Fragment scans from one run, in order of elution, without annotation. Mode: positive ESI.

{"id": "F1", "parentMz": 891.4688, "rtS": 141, "msms": [[162.0525,10],[189.0896,10],[249.1146,13],[263.1188,9],[277.1013,15],[314.0795,8],[316.1235,12],[360.1706,9],[390.6541,12],[437.1499,13],[454.9972,13],[471.0795,9],[482.0579,12],[484.1855,12],[741.4020,11],[759.5985,8],[843.3381,8],[891.4764,999]]}

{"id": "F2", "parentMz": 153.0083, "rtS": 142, "msms": [[74.9293,99],[78.9939,311],[87.9047,105],[90.9777,153],[97.0063,999],[101.0123,315],[103.9373,123],[104.9944,465],[108.9890,99],[109.0136,106],[110.0165,142],[118.0141,98],[122.9704,167],[123.0064,197],[140.9762,460],[141.0155,597],[141.9848,338],[150.9661,122]]}

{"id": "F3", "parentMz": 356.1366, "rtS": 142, "msms": [[133.1021,231],[135.0796,214],[147.0799,310],[150.0455,341],[161.0950,202],[179.1077,445],[189.0907,446],[207.1012,639],[235.0788,259],[239.0581,386],[244.0861,316],[245.0476,336],[253.0908,999],[257.0718,212],[262.0970,564],[263.0589,446],[281.0699,550],[299.0823,596]]}

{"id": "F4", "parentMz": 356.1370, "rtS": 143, "msms": [[105.0693,233],[119.0852,161],[133.1024,157],[161.0967,281],[179.1069,290],[189.0903,358],[207.1008,444],[229.0855,159],[230.0825,259],[235.0816,321],[239.0563,360],[244.0845,251],[253.0928,999],[255.0571,141],[262.0951,347],[263.0616,278],[281.0683,367],[299.0829,378]]}

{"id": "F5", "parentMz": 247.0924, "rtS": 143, "msms": [[108.9153,235],[125.0012,282],[126.9256,166],[134.9769,141],[143.0099,485],[143.9825,314],[147.0812,156],[150.0434,249],[152.9878,150],[153.8940,491],[158.0414,177],[159.0060,999],[168.9147,442],[168.9902,475],[171.9051,413],[186.9271,939],[187.0016,839],[189.0905,123]]}

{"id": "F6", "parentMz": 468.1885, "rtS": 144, "msms": [[137.0951,159],[161.0943,179],[179.1078,231],[189.0928,182],[207.1011,218],[225.1115,142],[235.0771,156],[239.0616,273],[244.0876,171],[245.0480,125],[245.0792,388],[253.0907,999],[257.0673,202],[262.0973,300],[263.0579,242],[281.0705,291],[299.0799,275],[356.1410,917]]}

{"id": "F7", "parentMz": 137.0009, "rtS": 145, "msms": [[77.9878,184],[78.9840,61],[78.9994,54],[86.0000,125],[86.9700,123],[86.9917,999],[87.9303,117],[87.9991,62],[94.9815,59],[95.0080,761],[95.9977,844],[97.0023,194],[99.0061,82],[104.0134,463],[105.0197,64],[108.0088,120],[116.0075,236],[125.0115,191]]}

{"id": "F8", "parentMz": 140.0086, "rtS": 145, "msms": [[78.9951,597],[80.0236,88],[80.9918,344],[88.9878,307],[97.0065,685],[99.0033,999],[105.9523,156],[105.9682,137],[107.9632,74],[108.9879,101],[110.0068,73],[115.0072,88],[123.9946,75],[124.9623,219],[125.9696,67],[126.9820,56],[127.9483,47],[127.9870,102]]}

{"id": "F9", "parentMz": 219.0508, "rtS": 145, "msms": [[70.9548,53],[92.9913,57],[97.0042,132],[99.0025,163],[110.9870,59],[122.9805,69],[127.9698,62],[134.9550,112],[140.0085,55],[143.9832,255],[145.9783,101],[150.9564,94],[152.9627,79],[158.9531,182],[159.0064,999],[169.9479,55],[188.0799,54],[212.9811,61]]}

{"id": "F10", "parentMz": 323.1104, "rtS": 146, "msms": [[85.0304,165],[125.0577,171],[127.0376,201],[139.0402,678],[150.0431,186],[153.0527,403],[159.0126,375],[165.0542,189],[167.0700,999],[179.0708,294],[185.0799,376],[193.0812,155],[203.0298,337],[221.0806,183],[245.0267,174],[248.0084,289],[263.0319,663],[323.1121,395]]}

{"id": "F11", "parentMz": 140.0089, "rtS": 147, "msms": [[78.9642,135],[78.9936,103],[79.9827,107],[80.9961,221],[88.9906,94],[89.9869,105],[97.0079,999],[97.9960,141],[99.0025,764],[101.9930,107],[106.9757,108],[107.9718,102],[115.0189,77],[117.0137,265],[120.9893,108],[124.9630,616],[127.9406,149],[129.9733,160]]}

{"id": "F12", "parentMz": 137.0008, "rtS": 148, "msms": [[74.0105,43],[77.0004,95],[77.9868,222],[80.9841,36],[86.0025,190],[86.9922,451],[87.0193,41],[87.9970,110],[95.0085,999],[95.9975,793],[96.9980,103],[100.9476,41],[104.0134,443],[108.9968,53],[116.0057,118],[116.1317,37],[118.9490,124],[125.0133,110]]}

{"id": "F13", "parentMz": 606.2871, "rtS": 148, "msms": [[70.0646,312],[136.0753,470],[137.0622,45],[152.9468,158],[170.9560,91],[183.1153,48],[233.1279,999],[234.1304,97],[261.1208,469],[262.1258,104],[318.1762,115],[346.1741,562],[358.1833,68],[443.2352,76],[521.2399,153],[545.4915,105],[578.2963,209],[606.2944,465]]}

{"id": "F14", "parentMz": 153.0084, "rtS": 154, "msms": [[74.9308,112],[78.9961,559],[79.0218,101],[97.0073,999],[101.0155,162],[104.9594,97],[104.9954,146],[106.9909,87],[108.9920,134],[110.0179,279],[115.0164,155],[122.9685,122],[123.0050,294],[132.0130,158],[140.9795,208],[141.0156,380],[142.9939,89],[143.0119,85]]}

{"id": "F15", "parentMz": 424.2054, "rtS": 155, "msms": [[140.0353,51],[180.1120,68],[183.1126,62],[198.0518,60],[206.0954,52],[208.1066,110],[236.1048,117],[237.1211,280],[238.1187,115],[247.0973,67],[254.1128,146],[262.1199,580],[263.1257,50],[280.1664,53],[304.1312,51],[305.1349,49],[406.1975,133],[424.2084,999]]}

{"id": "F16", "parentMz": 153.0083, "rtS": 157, "msms": [[78.9966,221],[79.0197,195],[88.9918,95],[97.0064,999],[101.0145,368],[104.9932,171],[108.9861,189],[109.0099,245],[110.0179,393],[115.0202,94],[118.0171,133],[123.0074,227],[123.9739,126],[138.9997,157],[140.9804,249],[141.0153,501],[141.9875,244],[142.9941,112]]}

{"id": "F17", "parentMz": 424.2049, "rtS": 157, "msms": [[155.1162,73],[180.0765,94],[180.1126,111],[181.0940,80],[183.1122,61],[209.1159,76],[234.1236,83],[236.0993,73],[237.1234,222],[238.1295,67],[254.1148,109],[262.1182,536],[263.1222,94],[280.1333,93],[304.1280,88],[305.1389,63],[406.1906,85],[424.2061,999]]}

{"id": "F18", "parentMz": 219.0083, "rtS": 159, "msms": [[80.9910,35],[97.0095,41],[99.0063,79],[109.9921,50],[111.8831,48],[122.9850,62],[125.9716,43],[134.9813,39],[140.9952,131],[143.9297,103],[143.9831,240],[145.9795,61],[151.0242,55],[152.9652,48],[153.9816,41],[159.0073,999],[161.0073,40],[219.0100,90]]}

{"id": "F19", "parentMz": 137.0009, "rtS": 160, "msms": [[76.0005,24],[76.9992,76],[77.9854,276],[78.9931,44],[80.0115,42],[86.0015,147],[86.9926,628],[87.9960,62],[88.0911,25],[95.0089,999],[95.9979,731],[97.0028,82],[97.9896,28],[104.0132,481],[105.0080,38],[116.0048,98],[120.9603,44],[125.0105,43]]}

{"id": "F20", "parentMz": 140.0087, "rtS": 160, "msms": [[78.9980,279],[88.9928,308],[92.9878,144],[97.0076,999],[97.9929,157],[98.9644,167],[99.0029,460],[101.9792,116],[106.9523,358],[108.9640,182],[115.0161,181],[116.9732,104],[119.0002,192],[122.9673,117],[124.9647,468],[125.0013,297],[125.9525,199],[125.9930,133]]}

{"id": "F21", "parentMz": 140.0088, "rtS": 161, "msms": [[78.9958,446],[80.9927,94],[86.9936,137],[89.9948,151],[90.9859,108],[97.0065,999],[99.0036,506],[107.9628,98],[109.0093,110],[115.0130,63],[116.9791,107],[117.0026,46],[121.9920,98],[124.9652,388],[125.0000,303],[125.9742,77],[126.9802,77],[129.9636,73]]}

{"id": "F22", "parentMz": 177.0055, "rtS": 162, "msms": [[76.9955,65],[77.9894,61],[86.0027,272],[86.9983,201],[87.9978,97],[95.0087,999],[96.0065,322],[97.0038,53],[104.0140,494],[105.0116,123],[108.9944,90],[116.0062,148],[117.0029,82],[118.0001,137],[125.0106,129],[126.0082,85],[146.0090,56],[147.0049,170]]}

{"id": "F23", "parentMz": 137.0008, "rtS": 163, "msms": [[70.9790,30],[76.9992,88],[77.9864,208],[78.9910,36],[86.0026,211],[86.9623,34],[86.9913,640],[87.9281,28],[87.9909,54],[88.9268,28],[95.0084,999],[95.9983,811],[97.0032,155],[99.0077,102],[100.9847,31],[104.0129,285],[116.0060,219],[125.0093,75]]}

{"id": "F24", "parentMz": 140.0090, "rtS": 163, "msms": [[80.9838,200],[88.9921,155],[89.9795,151],[93.9859,131],[97.0069,471],[97.9933,255],[99.0028,999],[101.9938,416],[109.9799,130],[110.0078,391],[110.9887,145],[118.9960,187],[119.0134,161],[122.0160,129],[122.9911,144],[124.9650,169],[125.0060,135],[126.9807,119]]}

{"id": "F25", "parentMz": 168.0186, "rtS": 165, "msms": [[88.0095,167],[91.9826,144],[92.9883,405],[95.0074,141],[100.0008,588],[101.0038,202],[101.9972,999],[102.9940,243],[108.0165,686],[109.0056,312],[110.0115,214],[111.0017,185],[112.0070,101],[117.0188,175],[118.0096,93],[120.9803,97],[138.0177,323],[138.9897,122]]}

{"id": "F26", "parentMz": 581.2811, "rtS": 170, "msms": [[130.0640,999],[131.0675,171],[132.0802,381],[159.0925,124],[176.0698,143],[185.0707,755],[321.1227,104],[396.1784,118],[453.8708,124],[471.2739,120],[481.2482,225],[499.2582,327],[500.2626,146],[509.2456,224],[527.2518,500],[545.2621,201],[546.2675,148],[563.2807,160]]}

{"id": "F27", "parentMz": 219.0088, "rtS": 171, "msms": [[80.9928,37],[81.0659,32],[94.0382,29],[99.0025,46],[105.0463,35],[119.0770,41],[125.9746,30],[129.0104,34],[133.0991,35],[140.9695,27],[140.9962,111],[143.9835,440],[148.9714,32],[152.9654,32],[159.0072,999],[176.9748,55],[201.0013,30],[204.0222,35]]}

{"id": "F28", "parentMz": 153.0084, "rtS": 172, "msms": [[69.9735,116],[74.9352,129],[76.9233,93],[78.9940,674],[79.0201,150],[88.9896,92],[90.9448,94],[90.9829,109],[97.0095,999],[101.0144,256],[104.9922,348],[109.0124,346],[110.0161,127],[118.0178,342],[132.0133,96],[140.9805,320],[141.0146,306],[142.9967,122]]}

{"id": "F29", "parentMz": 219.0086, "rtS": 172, "msms": [[97.0114,71],[99.0028,129],[105.0715,50],[108.9902,45],[122.9845,111],[123.9659,60],[125.9706,81],[134.9538,46],[140.9952,151],[143.9289,87],[143.9824,347],[145.9836,59],[148.9588,58],[158.9524,61],[159.0085,999],[160.9513,46],[200.9933,68],[219.0103,118]]}

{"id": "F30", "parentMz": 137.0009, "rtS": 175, "msms": [[71.9276,20],[76.9968,24],[77.9870,160],[78.0427,24],[86.0040,220],[86.9918,451],[87.9298,37],[87.9899,39],[95.0091,999],[95.9989,408],[97.0035,41],[98.9990,21],[104.0136,355],[109.9878,22],[116.0034,42],[125.0099,69]]}

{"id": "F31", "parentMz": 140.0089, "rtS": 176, "msms": [[78.9966,739],[79.0171,183],[80.0205,226],[81.0183,267],[88.9889,183],[91.9175,156],[93.9782,334],[97.0037,999],[99.0026,702],[104.0092,253],[108.9822,141],[117.0089,240],[124.9621,365],[125.0014,202],[125.9759,211]]}

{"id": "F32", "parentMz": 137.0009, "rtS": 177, "msms": [[76.9968,80],[77.9870,254],[83.0199,41],[86.0014,182],[86.9701,36],[86.9922,375],[87.9962,114],[94.9880,69],[95.0088,999],[95.9974,722],[97.0064,175],[102.9504,78],[104.0134,572],[106.9993,35],[108.0092,46],[116.0036,224],[116.9975,35],[125.0105,64]]}

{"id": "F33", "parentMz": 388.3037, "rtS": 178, "msms": [[81.0708,59],[94.0659,39],[95.0838,181],[96.0766,61],[97.1020,119],[122.1000,48],[140.1070,753],[154.9434,54],[172.9499,38],[176.0797,36],[190.9612,56],[196.1402,32],[214.1425,96],[215.1232,61],[231.9643,35],[232.1535,999],[232.9586,56],[388.3077,121]]}

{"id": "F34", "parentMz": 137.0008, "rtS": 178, "msms": [[77.9877,191],[86.0036,308],[86.9924,907],[87.9954,116],[88.8833,42],[89.9886,73],[95.0086,999],[95.9758,103],[95.9980,870],[97.0033,176],[99.0023,81],[103.9937,98],[104.0142,631],[105.0072,102],[108.0097,39],[116.0054,689],[118.9926,35],[125.0101,117]]}

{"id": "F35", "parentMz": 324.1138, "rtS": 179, "msms": [[133.1026,264],[143.0934,263],[152.9900,377],[157.1018,184],[159.0099,262],[159.0319,174],[168.9168,446],[171.0025,509],[171.9033,264],[173.0945,180],[185.0105,312],[185.1314,202],[186.9274,999],[193.0208,216],[199.0784,173],[247.0047,291],[265.0608,596],[307.0514,486]]}

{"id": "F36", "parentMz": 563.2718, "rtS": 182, "msms": [[130.0653,999],[132.0802,109],[185.0714,674],[186.0736,138],[200.0946,111],[229.1234,159],[297.1796,128],[320.3304,106],[338.3408,428],[353.1691,122],[356.3530,380],[399.2466,297],[402.3593,566],[427.2341,192],[463.2354,115],[481.2505,256],[509.2419,416],[527.2545,211]]}

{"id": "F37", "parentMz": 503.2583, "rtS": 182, "msms": [[124.0490,40],[165.0884,11],[166.0979,19],[173.0204,300],[174.0255,32],[205.0472,50],[209.1147,18],[217.0448,16],[248.0634,24],[277.1798,40],[278.1841,87],[351.2317,8],[427.2404,12],[443.2426,11],[467.3222,8],[471.2316,43],[472.2535,10],[503.2646,999]]}

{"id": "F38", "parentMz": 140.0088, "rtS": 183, "msms": [[80.9768,194],[88.9881,200],[90.9878,192],[96.9667,96],[97.0087,999],[99.0026,934],[110.0083,105],[110.9866,171],[117.0110,166],[118.9848,254],[120.9827,122],[123.9939,158],[124.9642,273],[126.9998,176]]}

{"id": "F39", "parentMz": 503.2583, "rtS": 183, "msms": [[80.0218,15],[109.0634,11],[151.0727,44],[165.0866,43],[173.0205,219],[174.0247,21],[191.0330,16],[205.0448,28],[209.1123,55],[210.1235,17],[219.1328,11],[248.0668,35],[277.1763,19],[278.1850,82],[279.1916,14],[415.2872,11],[471.2388,44],[503.2622,999]]}

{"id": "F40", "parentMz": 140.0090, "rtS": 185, "msms": [[78.9938,341],[79.0184,400],[80.9920,235],[89.9987,173],[95.9770,120],[97.0076,149],[99.0011,999],[110.0036,244],[115.0176,67],[117.0123,212],[118.0147,165],[120.9852,145],[124.9623,665],[127.9480,97]]}

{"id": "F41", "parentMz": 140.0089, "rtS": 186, "msms": [[78.9974,247],[80.9917,249],[82.8896,63],[82.9869,208],[88.9696,113],[88.9911,124],[95.9988,79],[97.0077,509],[99.0033,999],[103.9624,82],[106.0122,93],[122.9594,44],[122.9802,78],[124.9631,360],[125.0028,248],[125.9610,83],[127.9873,136]]}

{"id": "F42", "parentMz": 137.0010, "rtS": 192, "msms": [[76.9979,90],[77.9872,165],[78.8792,45],[80.0092,53],[86.0038,315],[86.9931,544],[87.9276,56],[87.9965,83],[94.9684,47],[95.0087,999],[95.9992,720],[98.9858,63],[99.0047,87],[104.0145,494],[105.0019,138],[108.0126,96],[116.0030,166],[116.9948,43]]}

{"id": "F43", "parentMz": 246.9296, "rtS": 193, "msms": [[78.9975,63],[80.9919,63],[90.9042,130],[90.9856,67],[99.0063,67],[125.0014,446],[125.9722,75],[140.9947,214],[143.0084,261],[143.9830,413],[153.8929,239],[159.0049,999],[168.9197,187],[168.9909,147],[171.9027,482],[186.1356,68],[186.9292,321],[186.9998,484]]}

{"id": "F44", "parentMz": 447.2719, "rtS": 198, "msms": [[81.0691,692],[105.0678,326],[107.0860,417],[119.0845,337],[133.1011,999],[135.0434,458],[135.1171,643],[147.1160,269],[153.1276,339],[159.1153,269],[177.0535,425],[187.1098,238],[195.0663,409],[203.1800,336],[219.1733,297],[229.1234,229],[355.2269,238],[397.2370,380]]}

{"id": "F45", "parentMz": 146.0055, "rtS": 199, "msms": [[72.9353,328],[86.9924,516],[90.9481,279],[95.0090,753],[95.9994,195],[99.1351,245],[104.0113,323],[105.0139,193],[106.0742,187],[113.0186,181],[115.9731,123],[116.9091,254],[118.9274,252],[120.9364,102],[124.9332,258],[126.9349,129],[134.9188,999],[135.9189,369]]}

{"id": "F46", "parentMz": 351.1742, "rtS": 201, "msms": [[105.0659,239],[112.0211,195],[133.0996,653],[138.0600,205],[155.0318,209],[165.1284,245],[166.0761,254],[169.0970,220],[188.0978,302],[189.0413,239],[196.9959,210],[205.1255,250],[213.9451,207],[215.0835,209],[228.1233,249],[255.1488,564],[264.1541,999],[282.1526,197]]}

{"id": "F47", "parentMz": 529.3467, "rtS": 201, "msms": [[95.0437,36],[105.0362,47],[107.0847,38],[122.1019,35],[123.1183,34],[133.0980,44],[145.1017,38],[147.0748,38],[147.1175,69],[163.1154,56],[187.1532,64],[205.1546,35],[312.1559,34],[343.1325,48],[397.2761,112],[451.3259,68],[469.3272,34],[529.3528,999]]}

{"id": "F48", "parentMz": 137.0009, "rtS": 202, "msms": [[70.9806,21],[71.0099,39],[76.9970,96],[77.9864,144],[86.0026,215],[86.9918,430],[87.9899,20],[95.0086,999],[95.9989,371],[97.0040,46],[99.9987,33],[104.0140,500],[116.0031,95],[119.9177,42],[120.9626,21]]}

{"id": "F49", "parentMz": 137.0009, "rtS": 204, "msms": [[76.9968,76],[77.9874,388],[78.9993,23],[86.0032,243],[86.9929,583],[87.9262,34],[92.9866,30],[95.0089,999],[95.9977,436],[97.0034,57],[97.9858,36],[99.0054,63],[104.0130,317],[108.0116,28],[116.0063,110],[116.9962,36],[118.9943,24],[125.0118,62]]}

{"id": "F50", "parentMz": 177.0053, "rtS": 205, "msms": [[86.0021,161],[86.9931,125],[87.9949,65],[91.0528,48],[95.0082,999],[96.0034,265],[97.0013,73],[104.0130,381],[105.0118,104],[106.0120,50],[116.0047,214],[117.0026,179],[117.9996,84],[118.9921,51],[125.0107,110],[126.0079,71],[146.0071,107],[147.0041,98]]}

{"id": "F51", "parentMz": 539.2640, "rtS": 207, "msms": [[79.0205,999],[110.9611,143],[177.0227,134],[181.1093,185],[189.0872,179],[199.0713,137],[218.1663,153],[231.0982,184],[235.1476,146],[325.2029,172],[365.2157,276],[369.2039,177],[393.2037,218],[407.2219,154],[425.2341,150],[426.2436,143],[427.1523,146],[522.2947,172]]}

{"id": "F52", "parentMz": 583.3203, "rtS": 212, "msms": [[174.0642,25],[180.0390,69],[187.0727,81],[193.0470,581],[194.0505,37],[205.0818,16],[211.0578,56],[343.1168,23],[344.1226,247],[345.1295,97],[346.1398,12],[413.2670,20],[583.3271,999]]}

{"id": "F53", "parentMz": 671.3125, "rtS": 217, "msms": [[103.0542,39],[213.0922,33],[253.1581,38],[259.1090,49],[263.1434,32],[265.0873,65],[273.1244,89],[288.1132,57],[291.1378,129],[292.1422,43],[301.1212,87],[304.1075,47],[305.1125,46],[319.1333,999],[320.1371,167],[337.1432,501],[338.1484,73],[355.1326,49]]}

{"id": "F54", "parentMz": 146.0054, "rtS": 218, "msms": [[72.9281,143],[86.0007,242],[88.9698,174],[90.9490,513],[95.0105,999],[95.9907,204],[96.0087,174],[96.8975,104],[97.0046,252],[104.0147,368],[107.9491,143],[108.9616,285],[109.9677,200],[117.9141,161],[121.9289,148],[124.9889,159],[134.9182,378],[136.9120,132]]}

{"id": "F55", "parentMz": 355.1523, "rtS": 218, "msms": [[103.0540,159],[179.0868,78],[215.0866,157],[216.0919,82],[235.0773,122],[247.0740,79],[265.0867,189],[273.1264,145],[276.1148,82],[287.1049,122],[288.1158,118],[289.0878,122],[291.1393,135],[301.1251,216],[302.1254,75],[304.1072,120],[319.1322,999],[320.1362,209]]}

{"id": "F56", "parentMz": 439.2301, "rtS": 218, "msms": [[107.0862,279],[135.0802,338],[155.0849,558],[165.0710,289],[173.0963,429],[182.1116,282],[237.1252,260],[239.1421,251],[251.1218,368],[255.1363,286],[265.1218,286],[267.1346,528],[283.1367,457],[293.1149,267],[297.1461,444],[299.1662,667],[311.1251,504],[325.1409,999]]}

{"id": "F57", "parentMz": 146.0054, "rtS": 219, "msms": [[72.9882,187],[85.9958,535],[86.9924,702],[87.9997,426],[90.9467,671],[95.0078,999],[95.9987,642],[98.9098,202],[99.0072,229],[103.9986,255],[104.0138,400],[107.9524,406],[116.0050,303],[117.9721,201],[118.9020,340],[125.0157,318],[136.9150,267],[137.9289,187]]}

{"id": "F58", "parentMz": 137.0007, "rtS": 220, "msms": [[77.9874,630],[86.0027,230],[86.9920,937],[87.0265,63],[87.0406,84],[87.1091,47],[87.9270,124],[87.9916,30],[95.0081,999],[95.9980,727],[96.1023,56],[96.9841,71],[99.0057,141],[104.0137,529],[106.0103,99],[116.0057,260],[118.9482,42],[125.0086,155]]}

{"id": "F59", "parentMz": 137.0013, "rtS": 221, "msms": [[76.9972,137],[77.9874,240],[78.9868,163],[79.0214,160],[86.0033,555],[86.9923,779],[87.1147,74],[87.9971,77],[94.9780,88],[95.0088,999],[95.0469,151],[95.9974,914],[104.0138,679],[105.9921,78],[116.0075,143],[116.9952,84],[118.9436,77],[118.9940,85]]}

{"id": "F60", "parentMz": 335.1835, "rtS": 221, "msms": [[101.9511,663],[119.9592,486],[133.1006,689],[145.0988,450],[155.0821,380],[155.9838,347],[169.0982,554],[179.1062,553],[179.9635,440],[197.9733,999],[211.1469,454],[215.9868,699],[229.1597,400],[239.1401,820],[241.1614,412],[255.1750,480],[257.1509,519],[271.1703,790]]}

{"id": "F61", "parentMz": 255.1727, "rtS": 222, "msms": [[105.0694,63],[117.0681,57],[129.0679,72],[141.0703,76],[142.0797,69],[143.0829,97],[155.0851,120],[159.0796,60],[175.1116,131],[181.1029,103],[183.0809,61],[184.0901,73],[185.0964,122],[199.1151,63],[211.1114,66],[225.1271,305],[240.1509,71],[255.1749,999]]}

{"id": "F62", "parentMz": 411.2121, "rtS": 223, "msms": [[93.0677,31],[146.0112,31],[168.0966,46],[228.0762,29],[255.1342,46],[295.1644,48],[311.2132,44],[325.1780,84],[326.1836,67],[327.1905,47],[333.1881,29],[335.1913,29],[345.1717,35],[353.1736,122],[365.2151,75],[371.1820,90],[379.1836,35],[411.2174,999]]}

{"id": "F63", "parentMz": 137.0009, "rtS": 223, "msms": [[73.9788,74],[74.0151,69],[77.9868,726],[78.0617,53],[86.0010,452],[86.9916,999],[95.0082,897],[95.9986,904],[97.0077,55],[102.9329,67],[102.9516,112],[104.0139,545],[105.0038,104],[107.9872,65],[116.0062,736],[118.9465,78],[120.9647,60],[125.0069,61]]}

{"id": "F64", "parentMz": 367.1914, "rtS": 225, "msms": [[79.0204,999],[107.0842,56],[109.1000,42],[145.1013,70],[147.1177,38],[159.1185,48],[173.0962,44],[179.1075,183],[191.1063,118],[201.1620,67],[215.1801,81],[216.1804,37],[229.1586,37],[243.1745,122],[247.1693,64],[271.1693,105],[289.1803,445],[290.1866,117]]}

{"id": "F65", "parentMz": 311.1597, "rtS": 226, "msms": [[76.9286,553],[78.0177,119],[107.0493,138],[132.0118,121],[147.0318,150],[154.9404,282],[167.0865,114],[170.9560,207],[172.9535,446],[173.9446,141],[190.9615,394],[216.0884,139],[230.9575,147],[235.1125,113],[250.9619,569],[251.1111,141],[281.1276,124],[311.1626,999]]}

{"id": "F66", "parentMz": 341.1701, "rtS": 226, "msms": [[79.0209,50],[119.0869,53],[123.0840,60],[127.0512,57],[127.9292,70],[142.9570,64],[154.9864,56],[163.0798,70],[170.0294,69],[217.0613,57],[224.0764,50],[245.9072,67],[248.1072,55],[292.1008,51],[296.2993,79],[305.1258,62],[311.1637,60],[341.1736,999]]}

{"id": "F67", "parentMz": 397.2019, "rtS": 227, "msms": [[79.0199,999],[91.0523,249],[131.0830,246],[133.0743,233],[171.1161,328],[185.1269,387],[199.1111,457],[210.1488,201],[217.1595,300],[244.1461,249],[259.1703,305],[287.1633,685],[292.1371,194],[301.1229,192],[316.1569,212],[319.1339,750],[319.2023,415],[379.3131,717]]}

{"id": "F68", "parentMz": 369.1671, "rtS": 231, "msms": [[165.0691,30],[166.0763,45],[178.0773,159],[179.0841,221],[180.0889,27],[194.0727,24],[207.0821,49],[235.0745,93],[237.0902,120],[238.0918,25],[265.0857,999],[266.0879,110],[277.0857,40],[283.0967,101],[319.1333,38],[337.1473,101],[351.1583,45]]}

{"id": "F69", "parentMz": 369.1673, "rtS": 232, "msms": [[81.0697,32],[153.0677,33],[165.0691,73],[166.0745,37],[178.0758,189],[179.0840,290],[194.0724,41],[207.0775,118],[235.0737,117],[236.0764,27],[237.0866,70],[265.0860,999],[266.0901,124],[277.0852,29],[283.0966,101],[319.1289,36],[337.1416,99],[351.1581,87]]}

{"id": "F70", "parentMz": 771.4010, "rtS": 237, "msms": [[85.0666,61],[105.0682,53],[157.0988,54],[161.0582,86],[187.1466,260],[213.1310,42],[231.1402,147],[233.1517,54],[255.1367,447],[256.1386,50],[273.1451,999],[274.1434,174],[349.2368,79],[383.1860,115],[393.2518,45],[411.1734,39],[411.2141,743],[412.2218,175]]}

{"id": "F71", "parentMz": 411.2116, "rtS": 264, "msms": [[109.0207,6],[192.9067,5],[244.1147,6],[273.1960,6],[285.1121,5],[295.1645,6],[309.1845,11],[316.2478,5],[327.1930,104],[328.1896,13],[336.2083,7],[343.1634,7],[353.1787,7],[393.2035,66],[394.2121,15],[411.2155,999]]}

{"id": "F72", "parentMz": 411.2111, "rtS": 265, "msms": [[95.0348,8],[131.0105,11],[135.0391,8],[190.9873,8],[195.8692,8],[219.1365,9],[242.1286,7],[247.7531,12],[263.0266,7],[274.9110,7],[291.1796,11],[311.1660,14],[324.1603,8],[327.1924,127],[328.1951,24],[361.1821,14],[393.2055,55],[411.2152,999]]}

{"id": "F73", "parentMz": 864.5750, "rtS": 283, "msms": [[241.1530,68],[246.1468,100],[259.1586,73],[269.1572,69],[279.1401,61],[296.2003,119],[297.1447,56],[338.3412,199],[339.3457,52],[342.2072,184],[356.3527,205],[652.4998,65],[670.5018,146],[702.5378,335],[703.5331,80],[832.5590,121],[833.5716,63],[864.5843,999]]}

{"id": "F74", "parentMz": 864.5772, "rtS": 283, "msms": [[246.1450,120],[269.1527,102],[296.2011,122],[314.1768,72],[338.3448,326],[339.3474,87],[342.2099,210],[356.3523,260],[357.3565,89],[652.5000,92],[670.5131,186],[684.5193,84],[702.5361,346],[703.5383,110],[832.5545,169],[833.5624,92],[846.5696,110],[864.5851,999]]}

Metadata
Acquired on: Maxis II HD Bruker q-TOF
Run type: standard
Project: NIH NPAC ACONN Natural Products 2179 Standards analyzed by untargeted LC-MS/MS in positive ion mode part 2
